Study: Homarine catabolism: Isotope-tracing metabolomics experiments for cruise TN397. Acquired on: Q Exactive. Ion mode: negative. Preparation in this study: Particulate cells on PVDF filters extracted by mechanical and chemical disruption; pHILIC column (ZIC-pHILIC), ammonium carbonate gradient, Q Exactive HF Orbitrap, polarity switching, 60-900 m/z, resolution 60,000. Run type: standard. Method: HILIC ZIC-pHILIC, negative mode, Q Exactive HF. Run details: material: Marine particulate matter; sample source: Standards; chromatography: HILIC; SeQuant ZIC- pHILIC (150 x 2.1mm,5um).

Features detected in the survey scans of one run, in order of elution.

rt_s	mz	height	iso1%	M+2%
820	212.2356	4.0e4	-	-
820	149.9618	3.1e4	-	-
821	76.9868	1.4e5	-	-
822	289.1157	2.0e5	-	-
822	61.9695	4.8e4	-	-
823	61.0271	9.9e4	-	-
824	178.0615	4.2e4	-	-
824	152.9703	3.5e4	-	-
824	151.0505	3.1e4	-	-
826	116.9275	2.6e5	-	-
826	116.0342	3.6e4	-	-
826	137.0459	3.6e4	-	-
827	165.0186	3.7e4	-	-
827	126.0299	3.2e4	-	-
828	94.0035	5.2e4	-	-
828	191.9750	5.1e4	-	-
828	115.0502	4.1e4	-	-
831	111.0553	2.0e5	-	-
831	61.0046	6.3e4	-	-
831	225.0891	4.3e4	-	-
831	99.0554	4.0e4	-	-
832	140.9647	1.2e5	-	-
833	190.9743	1.1e5	-	-
833	192.9719	5.7e4	-	-
833	61.0058	5.4e4	-	-
833	185.0827	5.0e4	-	-
834	199.1700	4.2e4	-	-
834	188.9540	3.3e4	-	-
834	90.0086	2.9e5	-	-
834	122.0349	2.8e5	-	-
834	200.0938	5.4e4	-	-
834	196.0623	5.2e4	-	-
834	150.9586	4.1e4	-	-
834	174.0666	3.3e4	-	-
835	249.1784	3.7e4	-	-
836	135.0302	6.4e4	-	-
836	160.0621	5.7e4	-	-
836	94.0399	5.2e4	-	-
836	150.0301	3.7e4	-	-
836	154.0614	3.3e4	-	-
